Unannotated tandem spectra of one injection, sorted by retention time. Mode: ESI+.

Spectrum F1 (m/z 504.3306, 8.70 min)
[[166.0921,6] [501.3792,11] [502.3825,5] [504.3267,100]]

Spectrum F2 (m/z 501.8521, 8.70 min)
[[133.0843,71] [144.0760,56] [177.1094,100] [221.1389,48] [333.1852,74] [377.2150,58] [499.3610,74]]

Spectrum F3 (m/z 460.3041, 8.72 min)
[[177.1151,13] [457.7998,7] [460.3002,100]]

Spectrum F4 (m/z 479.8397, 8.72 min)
[[133.0845,100] [144.0751,81] [177.1118,82] [333.1902,91] [377.2173,65] [421.2368,50]]

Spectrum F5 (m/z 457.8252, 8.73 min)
[[144.0723,74] [166.0911,78] [188.1018,68] [221.1398,66] [333.1840,100] [455.3387,66]]

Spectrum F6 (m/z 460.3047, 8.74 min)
[[133.0868,3] [144.0713,3] [177.1107,5] [377.2162,6] [457.2935,5] [457.3428,6] [457.7982,9] [458.2953,5] [458.3435,5] [460.3015,100]]

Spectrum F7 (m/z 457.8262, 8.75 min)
[[133.0832,96] [177.1126,64] [221.1389,65] [333.1865,82] [375.2197,59] [377.2079,100]]

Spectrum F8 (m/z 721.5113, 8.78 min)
[[721.5052,100]]

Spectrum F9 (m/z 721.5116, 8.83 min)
[[721.5095,100]]

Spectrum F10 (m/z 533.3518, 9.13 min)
[[289.1707,6] [530.3294,6] [530.8428,15] [531.3499,5] [533.3463,100]]

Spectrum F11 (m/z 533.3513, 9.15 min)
[[530.3438,5] [533.3479,100]]

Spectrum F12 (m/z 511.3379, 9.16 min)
[[133.0829,5] [508.8339,11] [511.3332,100]]

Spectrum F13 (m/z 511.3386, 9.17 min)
[[177.1079,6] [221.1340,4] [333.1884,5] [397.2629,6] [455.3142,6] [508.8320,8] [511.3340,100]]

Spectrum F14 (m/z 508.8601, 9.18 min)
[[133.0853,62] [177.1125,100]]

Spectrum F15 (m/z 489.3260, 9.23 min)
[[333.1884,5] [421.2455,6] [486.3182,10] [486.8148,8] [487.3587,8] [489.3209,100]]

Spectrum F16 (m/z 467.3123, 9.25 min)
[[133.0848,11] [368.3447,7] [442.7804,8] [464.2986,7] [464.8026,7] [467.3065,100]]

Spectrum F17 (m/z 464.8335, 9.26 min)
[[133.0862,92] [177.1160,100]]

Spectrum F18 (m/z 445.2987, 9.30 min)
[[442.2832,23] [443.3365,20] [445.2924,100]]

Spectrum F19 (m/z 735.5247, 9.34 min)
[[133.0864,3] [144.0730,4] [166.0897,4] [177.1117,3] [333.1822,3] [735.5229,100]]

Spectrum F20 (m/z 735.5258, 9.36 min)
[[166.0864,8] [188.1025,5] [735.5203,100]]

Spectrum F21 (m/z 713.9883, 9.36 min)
[[133.0863,65] [177.1118,100] [657.3685,64]]

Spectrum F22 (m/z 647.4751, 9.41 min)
[[647.4702,100]]

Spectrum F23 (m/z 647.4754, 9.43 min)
[[644.4453,1] [647.4710,100]]

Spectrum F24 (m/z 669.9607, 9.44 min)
[[133.0870,100] [134.0879,55] [144.0757,85] [166.0875,69] [177.1086,93] [221.1397,55] [232.1310,67] [377.2182,81]]

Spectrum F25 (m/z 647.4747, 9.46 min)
[[133.0859,2] [144.0756,2] [177.1096,2] [210.1142,1] [221.1369,1] [421.2485,1] [647.4713,100]]

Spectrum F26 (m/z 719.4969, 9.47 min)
[[719.4908,100]]

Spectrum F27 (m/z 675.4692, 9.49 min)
[[284.2673,1] [672.4377,2] [672.9338,1] [673.4428,2] [675.4686,100]]

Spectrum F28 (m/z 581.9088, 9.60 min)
[[133.0832,7] [166.0883,6] [177.1104,4] [188.0999,6] [283.2624,100] [284.2660,25] [377.2148,4]]

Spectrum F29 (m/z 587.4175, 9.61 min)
[[331.1738,3] [584.3763,6] [584.8773,7] [585.3814,5] [585.8757,2] [587.4120,100]]

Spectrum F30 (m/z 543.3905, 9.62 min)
[[283.2682,1] [287.1480,1] [540.3509,2] [540.8535,2] [541.3530,2] [543.3861,100]]

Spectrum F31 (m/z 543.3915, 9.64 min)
[[287.1439,1] [540.3503,9] [540.8535,14] [541.3582,6] [543.3843,100]]

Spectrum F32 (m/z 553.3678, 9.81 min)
[[109.0963,6] [133.0840,9] [553.3618,100]]

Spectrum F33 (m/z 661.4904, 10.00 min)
[[661.4048,4] [661.4854,100]]

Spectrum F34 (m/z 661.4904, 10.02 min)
[[661.4833,100]]

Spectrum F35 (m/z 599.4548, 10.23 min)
[[135.0429,5] [161.0976,8] [597.4158,6] [599.4501,100]]

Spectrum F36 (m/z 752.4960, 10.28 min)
[[144.0746,8] [166.0869,5] [177.1159,9] [752.4894,100]]

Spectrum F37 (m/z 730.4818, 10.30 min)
[[144.0787,7] [166.0892,6] [177.1083,9] [188.1024,5] [210.1136,6] [730.4753,100]]

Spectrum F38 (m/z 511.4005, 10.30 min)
[[511.3957,100]]

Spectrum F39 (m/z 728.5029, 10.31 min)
[[133.0839,58] [144.0773,43] [166.0908,49] [177.1116,100] [199.0945,41]]

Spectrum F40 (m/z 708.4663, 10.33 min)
[[133.0867,4] [177.1119,4] [708.4628,100]]

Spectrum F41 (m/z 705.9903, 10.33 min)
[[133.0863,58] [144.0755,96] [166.0897,88] [177.1119,100] [188.1011,82] [210.1141,51] [221.1412,70]]

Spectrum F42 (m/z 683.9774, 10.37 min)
[[133.0861,79] [144.0765,66] [166.0874,100] [177.1112,71] [188.1026,36] [254.1433,34] [377.2117,47] [419.2150,37]]

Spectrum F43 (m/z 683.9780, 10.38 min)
[[133.0840,57] [144.0754,58] [166.0893,100] [177.1121,76] [377.2072,29]]

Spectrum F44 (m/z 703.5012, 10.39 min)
[[312.2987,2] [313.3069,2] [703.4963,100]]

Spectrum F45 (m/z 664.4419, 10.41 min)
[[133.0870,2] [144.0773,3] [177.1151,3] [188.1046,4] [333.1876,4] [377.2169,2] [463.2545,2] [664.4382,100]]

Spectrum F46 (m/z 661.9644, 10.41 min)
[[133.0846,30] [144.0750,22] [166.0901,21] [177.1130,14] [188.1058,8] [221.1378,13] [333.1916,17] [377.2165,11] [485.3410,8] [659.4686,100]]

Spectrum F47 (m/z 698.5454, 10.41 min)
[[133.0835,8] [311.2952,100] [312.2983,23] [664.4403,7] [664.9395,6] [698.5394,5]]

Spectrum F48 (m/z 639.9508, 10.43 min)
[[133.0866,79] [144.0766,86] [166.0884,75] [177.1113,90] [188.1003,77] [221.1349,29] [311.2911,100] [312.2935,45] [333.1888,58] [377.2175,27] [421.2399,30] [455.3342,28] [485.3387,27] [613.3324,29]]

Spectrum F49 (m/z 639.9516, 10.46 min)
[[133.0857,100] [166.0890,64] [289.1689,55] [311.2920,91] [312.2995,79] [377.2067,59]]

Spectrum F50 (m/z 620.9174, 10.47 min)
[[133.0854,6] [144.0762,6] [166.0885,6] [177.1115,3] [188.1000,4] [421.2365,3] [613.3481,3] [617.4467,13] [618.4537,3] [620.9138,100]]

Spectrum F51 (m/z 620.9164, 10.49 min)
[[144.0768,6] [166.0890,4] [177.1158,5] [188.0999,5] [377.2147,4] [617.4483,19] [618.4513,9] [620.9122,100]]

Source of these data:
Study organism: Homo sapiens
Mass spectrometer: maXis
Preparation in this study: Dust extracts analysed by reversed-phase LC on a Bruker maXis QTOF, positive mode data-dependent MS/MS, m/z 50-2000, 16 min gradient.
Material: child mattress dust
Health: no asthma
Project: Mattress Dust
